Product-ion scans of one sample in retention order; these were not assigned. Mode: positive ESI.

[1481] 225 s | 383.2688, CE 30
59.0613 ... 100%

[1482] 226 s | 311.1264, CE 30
311.1266 ... 80%
276.7919 ... 17%
142.9388 ... 100%
135.1741 ... 15%
92.0790 ... 17%
72.9115 ... 14%
59.0614 ... 14%

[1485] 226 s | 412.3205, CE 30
88.1127 ... 81%
59.0613 ... 100%

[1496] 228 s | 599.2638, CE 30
398.9415 ... 13%
312.1290 ... 26%
311.1268 ... 100%
142.9386 ... 40%
68.9245 ... 9%

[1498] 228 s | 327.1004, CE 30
208.1917 ... 95%
89.0603 ... 100%
86.0088 ... 88%
60.0106 ... 81%

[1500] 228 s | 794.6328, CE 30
536.0176 ... 99%
337.8214 ... 100%
254.4606 ... 96%
179.1163 ... 81%
101.6813 ... 99%
98.3874 ... 78%
86.7480 ... 82%
72.8069 ... 74%

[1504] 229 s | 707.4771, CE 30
658.1660 ... 84%
439.6766 ... 74%
328.2182 ... 73%
188.0907 ... 70%
180.7851 ... 65%
108.8992 ... 72%
92.0788 ... 100%

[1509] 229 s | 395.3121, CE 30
381.6009 ... 32%
311.1276 ... 40%
285.3221 ... 39%
264.5141 ... 30%
258.4681 ... 30%
144.4633 ... 30%
122.2768 ... 34%
109.5313 ... 33%
106.5102 ... 32%
106.4296 ... 29%
66.6106 ... 23%
60.1241 ... 31%
59.0613 ... 100%
55.2876 ... 24%

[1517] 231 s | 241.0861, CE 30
177.9809 ... 8%
176.9831 ... 21%
175.9847 ... 15%
160.0455 ... 14%
158.9723 ... 15%
158.0123 ... 18%
157.9751 ... 7%
142.0351 ... 8%
140.0019 ... 10%
134.9962 ... 10%
116.9863 ... 45%
114.9830 ... 6%
103.0756 ... 6%
98.9759 ... 100%

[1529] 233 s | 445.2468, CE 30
356.1628 ... 7%
136.9519 ... 5%
128.8785 ... 6%
127.1180 ... 6%
92.0757 ... 5%
68.9018 ... 5%
59.0613 ... 100%

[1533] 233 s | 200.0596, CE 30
177.9804 ... 32%
176.9830 ... 100%
175.9852 ... 63%
158.9725 ... 39%
157.9746 ... 17%
153.9672 ... 31%
135.9565 ... 26%
134.9966 ... 18%
131.9956 ... 18%
118.9679 ... 16%
116.9861 ... 37%
116.9725 ... 33%
114.9830 ... 46%
98.9759 ... 90%

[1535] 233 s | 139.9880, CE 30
86.0970 ... 4%
84.0814 ... 25%
72.0816 ... 37%
70.0659 ... 7%
58.0660 ... 100%
57.0708 ... 7%
56.0504 ... 19%

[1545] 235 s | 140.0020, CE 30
116.9723 ... 5%
84.0815 ... 25%
72.0816 ... 38%
70.0659 ... 8%
58.0660 ... 100%
57.0708 ... 9%
56.0504 ... 16%

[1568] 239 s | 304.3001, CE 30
304.2991 ... 100%
267.1508 ... 23%
264.0462 ... 21%
240.2319 ... 41%
212.2390 ... 31%
191.1762 ... 22%
136.1119 ... 27%
115.8975 ... 20%
104.9926 ... 46%
91.0549 ... 57%
64.0700 ... 21%
61.9522 ... 20%
57.0708 ... 19%

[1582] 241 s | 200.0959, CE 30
177.9805 ... 31%
176.9830 ... 100%
175.9852 ... 57%
158.9724 ... 41%
157.9743 ... 14%
153.9670 ... 27%
135.9565 ... 27%
134.9967 ... 15%
131.9956 ... 16%
118.9677 ... 15%
116.9861 ... 42%
116.9724 ... 33%
114.9830 ... 45%
98.9758 ... 88%

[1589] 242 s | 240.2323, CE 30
240.2322 ... 48%
177.9801 ... 11%
176.9830 ... 24%
176.0231 ... 7%
175.9851 ... 17%
160.0454 ... 12%
158.9719 ... 13%
158.0125 ... 20%
157.9750 ... 7%
140.0019 ... 15%
134.9967 ... 16%
116.9862 ... 46%
103.0759 ... 6%
98.9759 ... 100%

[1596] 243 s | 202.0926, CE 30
177.9803 ... 35%
176.9829 ... 100%
175.9856 ... 23%
160.0450 ... 11%
158.9725 ... 45%
153.9671 ... 39%
135.9564 ... 29%
134.9966 ... 17%
132.9932 ... 17%
118.9676 ... 19%
116.9861 ... 44%
116.9725 ... 20%
114.9830 ... 52%
98.9759 ... 89%

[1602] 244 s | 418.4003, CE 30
301.2847 ... 29%
241.2355 ... 21%
240.2320 ... 100%
195.8325 ... 13%
182.9645 ... 13%
171.1379 ... 76%
114.0494 ... 14%
91.9284 ... 13%
58.0243 ... 11%
57.0709 ... 19%

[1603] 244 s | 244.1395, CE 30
241.2354 ... 13%
179.0763 ... 23%
177.9812 ... 13%
161.0659 ... 52%
160.0458 ... 50%
158.9719 ... 15%
158.0122 ... 17%
142.0348 ... 35%
137.0296 ... 19%
119.0193 ... 57%
116.9861 ... 50%
102.9689 ... 14%
101.0091 ... 27%
98.9761 ... 100%

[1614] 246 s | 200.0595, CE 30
177.9801 ... 30%
176.9830 ... 100%
175.9851 ... 55%
158.9725 ... 42%
157.9747 ... 15%
153.9670 ... 30%
135.9565 ... 28%
134.9967 ... 16%
132.9933 ... 14%
131.9955 ... 17%
116.9860 ... 43%
116.9724 ... 34%
114.9830 ... 42%
98.9758 ... 90%

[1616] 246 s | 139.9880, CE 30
84.0814 ... 25%
72.0816 ... 36%
70.0659 ... 8%
58.0660 ... 100%
57.0708 ... 7%
56.0504 ... 17%

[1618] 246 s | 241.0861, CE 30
177.9809 ... 9%
176.9832 ... 22%
175.9853 ... 17%
160.0454 ... 19%
158.9728 ... 17%
158.0122 ... 20%
142.0352 ... 8%
140.0025 ... 12%
134.9966 ... 17%
116.9862 ... 52%
114.9831 ... 5%
103.0758 ... 8%
98.9758 ... 100%
59.0501 ... 6%

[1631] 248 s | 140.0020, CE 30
124.1123 ... 4%
116.9722 ... 4%
84.0814 ... 26%
72.0816 ... 40%
70.0659 ... 8%
58.0660 ... 100%
57.0708 ... 7%
56.0504 ... 18%

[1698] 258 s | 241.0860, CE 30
177.9805 ... 9%
177.0433 ... 6%
176.9827 ... 19%
175.9849 ... 18%
160.0454 ... 16%
158.9722 ... 11%
158.0123 ... 19%
157.9747 ... 6%
140.0021 ... 13%
134.9964 ... 17%
116.9861 ... 50%
114.9831 ... 7%
103.0757 ... 9%
98.9758 ... 100%

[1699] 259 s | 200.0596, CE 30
177.9802 ... 33%
176.9830 ... 100%
175.9852 ... 62%
158.9725 ... 43%
157.9747 ... 19%
153.9671 ... 32%
135.9563 ... 28%
134.9968 ... 20%
131.9955 ... 18%
118.9674 ... 17%
116.9861 ... 50%
116.9725 ... 38%
114.9830 ... 51%
98.9759 ... 97%

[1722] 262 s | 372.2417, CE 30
174.9835 ... 33%
129.0545 ... 56%
107.0706 ... 100%
89.0604 ... 39%
71.0863 ... 35%
59.0612 ... 42%
57.0708 ... 39%

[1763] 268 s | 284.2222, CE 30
249.1846 ... 72%
240.2325 ... 93%
164.9300 ... 100%
141.1507 ... 44%
104.9925 ... 72%
81.0703 ... 46%
69.0706 ... 43%

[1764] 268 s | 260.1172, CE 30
177.0433 ... 11%
176.9830 ... 28%
176.0232 ... 7%
175.9854 ... 8%
164.9300 ... 7%
160.0460 ... 12%
158.9726 ... 15%
158.0127 ... 15%
140.0020 ... 7%
134.9964 ... 7%
132.1384 ... 9%
116.9862 ... 42%
114.9831 ... 7%
98.9759 ... 100%

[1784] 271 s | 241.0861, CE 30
177.9811 ... 6%
176.9832 ... 17%
175.9850 ... 15%
160.0453 ... 13%
158.9722 ... 12%
158.0125 ... 19%
153.9669 ... 5%
142.0348 ... 5%
140.0020 ... 15%
134.9967 ... 11%
119.0191 ... 5%
116.9863 ... 43%
114.9831 ... 6%
98.9759 ... 100%

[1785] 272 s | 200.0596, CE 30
177.9807 ... 30%
176.9831 ... 100%
175.9853 ... 61%
158.9727 ... 44%
157.9748 ... 15%
153.9671 ... 36%
135.9567 ... 31%
134.9964 ... 16%
131.9956 ... 18%
118.9677 ... 17%
116.9861 ... 53%
116.9725 ... 39%
114.9830 ... 56%
98.9759 ... 96%

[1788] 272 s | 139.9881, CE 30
86.0971 ... 5%
84.0815 ... 26%
72.0816 ... 39%
70.0659 ... 9%
58.0661 ... 100%
57.0708 ... 7%
56.0504 ... 18%

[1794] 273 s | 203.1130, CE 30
177.9803 ... 35%
176.9829 ... 39%
160.0451 ... 11%
158.9725 ... 14%
149.0234 ... 100%
142.0351 ... 14%
135.9566 ... 16%
133.9908 ... 11%
119.0193 ... 16%
118.9678 ... 26%
116.9862 ... 22%
114.9830 ... 13%
98.9759 ... 39%
57.0709 ... 30%

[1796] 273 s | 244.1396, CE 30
179.0766 ... 24%
177.9809 ... 27%
176.9833 ... 13%
161.0655 ... 48%
160.0457 ... 44%
158.9731 ... 11%
158.0132 ... 19%
142.0353 ... 43%
140.0021 ... 12%
134.9966 ... 15%
119.0196 ... 52%
116.9861 ... 46%
101.0090 ... 21%
98.9758 ... 100%

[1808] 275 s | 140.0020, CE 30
86.0971 ... 5%
84.0814 ... 25%
72.0816 ... 36%
70.0659 ... 8%
58.0660 ... 100%
57.0708 ... 8%
56.0504 ... 17%

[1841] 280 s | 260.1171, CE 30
177.0434 ... 13%
176.9832 ... 31%
176.0231 ... 9%
175.9864 ... 6%
160.0453 ... 11%
158.9727 ... 14%
158.0123 ... 20%
140.0016 ... 12%
134.9967 ... 13%
132.1384 ... 11%
116.9862 ... 47%
114.9830 ... 6%
104.9928 ... 6%
98.9758 ... 100%

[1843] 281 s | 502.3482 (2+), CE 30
950.5529 ... 82%
182.3732 ... 63%
104.9033 ... 62%
102.1282 ... 100%
95.8517 ... 60%
91.1820 ... 70%
90.4314 ... 66%
89.0602 ... 73%

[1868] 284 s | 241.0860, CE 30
177.9801 ... 6%
176.9829 ... 15%
175.9851 ... 15%
160.0453 ... 15%
158.9724 ... 12%
158.0125 ... 16%
140.0020 ... 12%
134.9964 ... 15%
116.9862 ... 45%
114.9830 ... 6%
103.0759 ... 8%
98.9758 ... 100%
92.0794 ... 5%
59.0500 ... 7%

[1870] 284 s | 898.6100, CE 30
698.7449 ... 44%
395.0128 ... 52%
202.0644 ... 41%
133.0858 ... 65%
92.0793 ... 39%
89.0602 ... 100%
87.0447 ... 43%
85.1022 ... 39%
71.0860 ... 40%

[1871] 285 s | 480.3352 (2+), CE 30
777.4771 ... 76%
544.7132 ... 73%
492.1550 ... 75%
311.7282 ... 75%
285.7430 ... 69%
157.3092 ... 60%
137.9883 ... 62%
136.9401 ... 100%
92.0784 ... 89%
89.0600 ... 92%
78.1670 ... 66%
71.0863 ... 93%
69.8310 ... 63%

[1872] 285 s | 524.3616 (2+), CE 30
1047.0533 ... 79%
907.5710 ... 69%
765.8110 ... 75%
604.0060 ... 71%
546.8123 ... 75%
421.9839 ... 73%
419.9742 ... 69%
349.1333 ... 63%
203.8114 ... 59%
133.0862 ... 74%
113.0702 ... 63%
89.0602 ... 100%
82.5027 ... 68%
76.2128 ... 67%

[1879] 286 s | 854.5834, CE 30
146.1613 ... 33%
135.0896 ... 33%
133.0855 ... 64%
131.0700 ... 36%
97.9117 ... 30%
89.0603 ... 100%
87.0448 ... 50%

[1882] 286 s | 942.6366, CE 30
724.8006 ... 47%
596.8126 ... 51%
508.3263 ... 52%
459.6513 ... 49%
179.0872 ... 43%
145.0347 ... 42%
89.8730 ... 37%
89.0604 ... 100%
88.0428 ... 39%

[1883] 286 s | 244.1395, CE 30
179.0761 ... 30%
177.9806 ... 16%
176.9833 ... 16%
161.0657 ... 58%
160.0458 ... 45%
158.0125 ... 26%
142.0350 ... 50%
137.0296 ... 20%
134.9968 ... 21%
128.9531 ... 16%
119.0190 ... 61%
116.9861 ... 40%
101.0090 ... 30%
98.9759 ... 100%

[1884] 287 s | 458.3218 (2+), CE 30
379.2238 ... 84%
133.0860 ... 97%
102.2223 ... 70%
89.2226 ... 69%
89.0602 ... 96%
73.1392 ... 62%
71.0863 ... 100%

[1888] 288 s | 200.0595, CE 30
197.2012 ... 23%
177.9802 ... 30%
176.9830 ... 100%
175.9852 ... 63%
158.9723 ... 42%
157.9746 ... 19%
153.9670 ... 32%
135.9568 ... 28%
131.9957 ... 17%
118.9677 ... 18%
116.9860 ... 47%
116.9724 ... 37%
114.9829 ... 49%
98.9758 ... 93%

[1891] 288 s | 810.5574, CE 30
688.1882 ... 43%
395.1590 ... 41%
251.2482 ... 45%
169.1088 ... 37%
133.0864 ... 70%
89.0602 ... 100%

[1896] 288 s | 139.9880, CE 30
86.0971 ... 4%
84.0814 ... 24%
72.0816 ... 36%
70.0659 ... 7%
58.0660 ... 100%
57.0708 ... 8%
56.0504 ... 17%

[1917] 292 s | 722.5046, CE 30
618.7977 ... 53%
240.8624 ... 45%
184.0747 ... 53%
127.0802 ... 44%
118.9204 ... 45%
92.0787 ... 68%
89.0604 ... 100%
85.9043 ... 53%

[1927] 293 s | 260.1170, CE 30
177.9808 ... 7%
177.0434 ... 13%
176.9831 ... 23%
176.0236 ... 11%
175.9860 ... 7%
160.0456 ... 10%
158.9726 ... 19%
158.0128 ... 19%
140.0019 ... 13%
134.9966 ... 15%
132.1384 ... 7%
116.9862 ... 51%
114.9830 ... 10%
98.9758 ... 100%

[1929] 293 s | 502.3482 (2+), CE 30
847.3475 ... 39%
811.5846 ... 37%
635.4503 ... 35%
330.0315 ... 39%
281.7233 ... 37%
253.5186 ... 34%
177.1130 ... 48%
133.0861 ... 67%
107.2266 ... 29%
102.1283 ... 37%
91.9562 ... 32%
89.4206 ... 30%
89.0602 ... 100%
87.0446 ... 40%

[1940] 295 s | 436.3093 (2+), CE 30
719.8329 ... 84%
655.6347 ... 90%
502.3796 ... 74%
102.0679 ... 69%
89.0602 ... 100%
79.1587 ... 66%
79.1395 ... 56%
74.2185 ... 81%
70.6251 ... 64%
68.5909 ... 61%
61.4280 ... 55%

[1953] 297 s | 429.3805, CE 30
306.0100 ... 8%
269.2663 ... 12%
268.2630 ... 100%
198.8510 ... 8%
92.0785 ... 16%
89.0601 ... 10%
59.0613 ... 10%
58.9805 ... 7%

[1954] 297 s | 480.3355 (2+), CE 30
939.6466 ... 39%
797.7283 ... 38%
716.4337 ... 50%
500.2387 ... 44%
478.3263 ... 73%
327.6605 ... 36%
305.2205 ... 38%
228.0756 ... 38%
218.9429 ... 39%
136.9404 ... 94%
133.0860 ... 100%
121.0646 ... 36%
92.0792 ... 39%
89.0603 ... 83%

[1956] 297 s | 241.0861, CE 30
176.9831 ... 16%
176.0227 ... 6%
175.9851 ... 14%
160.0461 ... 13%
158.9726 ... 11%
158.0123 ... 19%
157.9747 ... 6%
140.0019 ... 9%
134.9965 ... 13%
116.9863 ... 44%
114.9829 ... 6%
103.0759 ... 4%
98.9759 ... 100%
59.0501 ... 6%

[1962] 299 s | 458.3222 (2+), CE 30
696.7197 ... 65%
617.8954 ... 50%
542.5739 ... 54%
491.5656 ... 58%
445.4798 ... 48%
427.7628 ... 50%
175.8548 ... 54%
174.3040 ... 53%
133.0858 ... 79%
121.0644 ... 92%
103.5028 ... 46%
92.0763 ... 100%
89.0603 ... 73%
71.0863 ... 59%

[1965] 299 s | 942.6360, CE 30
574.7847 ... 73%
442.7892 ... 63%
395.6887 ... 53%
331.9952 ... 63%
325.1287 ... 57%
288.9818 ... 72%
217.0674 ... 63%
133.0861 ... 100%
92.0773 ... 62%
86.8746 ... 50%

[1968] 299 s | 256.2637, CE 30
256.2632 ... 61%
194.9924 ... 64%
193.9952 ... 45%
176.9831 ... 28%
176.0230 ... 99%
175.9848 ... 80%
158.0125 ... 76%
157.9752 ... 26%
135.8630 ... 25%
135.0323 ... 33%
132.9923 ... 24%
116.9863 ... 49%
98.9759 ... 100%
80.9489 ... 24%

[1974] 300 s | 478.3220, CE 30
478.3217 ... 100%
291.2337 ... 4%
263.7457 ... 3%
136.9402 ... 6%
92.0776 ... 6%
89.0604 ... 8%
71.0863 ... 4%
59.0614 ... 3%
50.0225 ... 3%

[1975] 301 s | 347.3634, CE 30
256.2040 ... 22%
230.2478 ... 76%
118.1229 ... 100%
104.9926 ... 20%
59.0613 ... 27%

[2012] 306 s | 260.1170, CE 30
177.0437 ... 8%
176.9828 ... 27%
176.0237 ... 7%
175.9851 ... 7%
160.0455 ... 12%
158.9726 ... 15%
158.0126 ... 15%
140.0019 ... 8%
135.9565 ... 5%
134.9966 ... 12%
132.1385 ... 14%
116.9863 ... 43%
114.9828 ... 6%
98.9758 ... 100%

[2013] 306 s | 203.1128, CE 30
177.9803 ... 26%
176.9829 ... 31%
160.0455 ... 13%
159.9702 ... 10%
158.9726 ... 12%
149.0234 ... 100%
134.9966 ... 9%
133.9906 ... 9%
119.0193 ... 10%
118.9674 ... 21%
116.9861 ... 21%
114.9830 ... 15%
98.9759 ... 39%
57.0708 ... 33%

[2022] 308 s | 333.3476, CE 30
230.2480 ... 100%
104.1076 ... 55%
89.0604 ... 43%
82.0338 ... 14%

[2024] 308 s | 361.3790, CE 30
299.8800 ... 21%
230.2469 ... 27%
223.9603 ... 17%
213.7777 ... 20%
213.7572 ... 20%
132.1385 ... 100%
104.9926 ... 57%
92.0781 ... 29%

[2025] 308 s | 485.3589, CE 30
402.3050 ... 70%
387.9571 ... 60%
89.0602 ... 57%
89.0394 ... 52%
88.1127 ... 83%
59.0612 ... 100%

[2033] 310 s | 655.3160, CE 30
605.3318 ... 42%
599.2538 ... 81%
544.1943 ... 54%
543.1915 ... 62%
486.1892 ... 43%
369.1831 ... 79%
313.1203 ... 100%
216.1056 ... 33%
214.8099 ... 34%
196.8120 ... 40%
131.8948 ... 34%
83.0499 ... 42%

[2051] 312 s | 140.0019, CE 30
84.0814 ... 26%
72.0816 ... 39%
70.0659 ... 8%
58.0660 ... 100%
57.0708 ... 8%
56.0504 ... 18%

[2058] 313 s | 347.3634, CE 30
231.2514 ... 8%
230.2478 ... 53%
118.1230 ... 100%
92.0802 ... 8%
92.0746 ... 7%
59.0614 ... 8%
58.0661 ... 6%

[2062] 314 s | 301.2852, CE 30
240.2326 ... 79%
212.2371 ... 92%
104.9926 ... 30%
92.0763 ... 19%
91.0549 ... 100%
62.9828 ... 17%
59.0612 ... 15%
59.0247 ... 12%
58.0661 ... 43%
53.0190 ... 12%

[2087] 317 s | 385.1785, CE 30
383.3312 ... 75%
263.9692 ... 64%
133.0865 ... 79%
107.0311 ... 60%
105.0701 ... 93%
79.8945 ... 75%
59.0611 ... 100%

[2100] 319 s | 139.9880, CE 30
86.0971 ... 5%
84.0814 ... 24%
72.0816 ... 37%
70.0659 ... 7%
58.0660 ... 100%
57.0708 ... 9%
56.0504 ... 17%

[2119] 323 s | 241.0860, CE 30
177.9801 ... 7%
176.9832 ... 21%
175.9855 ... 14%
160.0455 ... 13%
158.9726 ... 12%
158.0124 ... 18%
140.0018 ... 13%
134.9965 ... 12%
116.9861 ... 45%
114.9830 ... 5%
103.0756 ... 7%
98.9759 ... 100%
92.0782 ... 7%
59.0501 ... 6%

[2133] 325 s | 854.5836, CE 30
175.3572 ... 52%
96.6900 ... 48%
89.3508 ... 42%
89.0602 ... 100%
79.0788 ... 43%
62.5060 ... 42%

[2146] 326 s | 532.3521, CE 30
463.2505 ... 22%
161.8146 ... 24%
133.0856 ... 41%
92.0799 ... 31%
92.0749 ... 32%
89.0603 ... 100%
66.0800 ... 20%
54.0610 ... 18%

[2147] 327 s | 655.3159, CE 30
543.1932 ... 100%
489.9484 ... 69%
441.0200 ... 66%
184.0725 ... 82%
181.0272 ... 78%
176.2211 ... 63%
143.9431 ... 79%
101.9938 ... 66%
83.0498 ... 85%
75.0883 ... 64%

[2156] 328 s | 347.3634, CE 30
279.7519 ... 5%
230.2477 ... 57%
128.9530 ... 4%
119.1265 ... 6%
118.1229 ... 100%
92.0768 ... 11%

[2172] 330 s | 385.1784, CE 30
383.3314 ... 82%
381.0512 ... 68%
218.8463 ... 69%
123.9255 ... 62%
99.1134 ... 67%
97.8756 ... 65%
85.1050 ... 71%
59.0612 ... 100%

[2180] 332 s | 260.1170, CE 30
177.0435 ... 9%
176.9830 ... 28%
176.0228 ... 8%
175.9852 ... 6%
160.0453 ... 11%
158.9725 ... 14%
158.0121 ... 16%
140.0016 ... 9%
134.9966 ... 12%
132.1384 ... 13%
116.9862 ... 48%
114.9828 ... 6%
104.9925 ... 5%
98.9758 ... 100%

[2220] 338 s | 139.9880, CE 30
84.0814 ... 25%
72.0816 ... 38%
70.0659 ... 9%
58.0660 ... 100%
57.0708 ... 7%
56.0504 ... 17%

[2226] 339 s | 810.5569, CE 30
357.9011 ... 32%
354.3006 ... 36%
306.8069 ... 35%
226.0447 ... 34%
89.0603 ... 100%

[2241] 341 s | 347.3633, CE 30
231.2517 ... 9%
230.2478 ... 70%
119.1262 ... 10%
118.1229 ... 100%
92.0780 ... 14%
59.0612 ... 7%

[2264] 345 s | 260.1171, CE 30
194.9926 ... 5%
177.0435 ... 10%
176.9827 ... 23%
176.0229 ... 10%
175.9850 ... 6%
160.0456 ... 13%
158.9726 ... 12%
158.0126 ... 16%
140.0018 ... 12%
134.9966 ... 12%
132.1384 ... 10%
116.9862 ... 44%
104.9926 ... 5%
98.9758 ... 100%

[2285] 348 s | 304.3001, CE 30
304.2983 ... 100%
302.3049 ... 46%
212.2371 ... 26%
109.0430 ... 12%
104.9928 ... 14%
92.0803 ... 24%
92.0748 ... 29%
91.0548 ... 45%
62.9827 ... 13%
55.0142 ... 10%

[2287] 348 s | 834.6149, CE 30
627.8379 ... 58%
560.7833 ... 46%
504.0926 ... 52%
443.9935 ... 47%
354.1381 ... 52%
346.2083 ... 50%
181.1285 ... 46%
133.0863 ... 50%
97.0386 ... 51%
89.0600 ... 100%

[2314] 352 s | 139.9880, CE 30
86.0971 ... 4%
84.0815 ... 24%
72.0816 ... 36%
70.0660 ... 9%
58.0661 ... 100%
57.0708 ... 8%
56.0504 ... 17%

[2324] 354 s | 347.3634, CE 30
318.3617 ... 10%
230.2478 ... 63%
118.1229 ... 100%
92.0789 ... 12%
66.9512 ... 8%
59.0614 ... 7%
58.0662 ... 8%

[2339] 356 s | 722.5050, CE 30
367.2022 ... 25%
184.0737 ... 44%
133.0859 ... 56%
92.0776 ... 50%
89.0605 ... 100%
71.0863 ... 50%
61.9385 ... 20%

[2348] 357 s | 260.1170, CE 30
177.0428 ... 7%
176.9829 ... 22%
176.0232 ... 8%
175.9853 ... 9%
160.0456 ... 12%
158.9727 ... 13%
158.0124 ... 16%
140.0025 ... 13%
134.9965 ... 11%
132.1384 ... 11%
117.0226 ... 7%
116.9862 ... 43%
114.9829 ... 8%
98.9759 ... 100%

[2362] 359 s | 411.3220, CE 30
271.1562 ... 13%
189.9296 ... 13%
92.0804 ... 15%
92.0756 ... 22%
89.0600 ... 14%
88.1131 ... 12%
71.0868 ... 12%
59.0613 ... 100%

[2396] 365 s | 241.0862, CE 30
176.9832 ... 16%
176.0235 ... 5%
175.9854 ... 14%
160.0455 ... 9%
158.9725 ... 11%
158.0123 ... 20%
140.0018 ... 15%
134.9967 ... 11%
117.0228 ... 6%
116.9862 ... 49%
103.0758 ... 13%
98.9759 ... 100%
95.0859 ... 5%
59.0501 ... 10%

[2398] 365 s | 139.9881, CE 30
84.0814 ... 25%
72.0816 ... 38%
70.0659 ... 9%
58.0660 ... 100%
57.0708 ... 8%
56.0504 ... 17%

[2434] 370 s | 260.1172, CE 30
177.0433 ... 13%
177.0177 ... 5%
176.9828 ... 23%
176.0226 ... 7%
175.9854 ... 6%
160.0452 ... 13%
158.9727 ... 15%
158.0124 ... 15%
140.0021 ... 10%
134.9965 ... 13%
132.1381 ... 19%
116.9861 ... 43%
114.9828 ... 6%
98.9758 ... 100%

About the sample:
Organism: Homo sapiens
Acquired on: Thermo Q Exactive Orbitrap
Material: cultured cells
Strain: mobilized peripheral blood CD34+ cells
Sample: group: mPB-CD34+; chromatography: Reversed phase; ACQUITY UPLC HSS T3 (150 x 2.1mm,1.8um)
Dataset: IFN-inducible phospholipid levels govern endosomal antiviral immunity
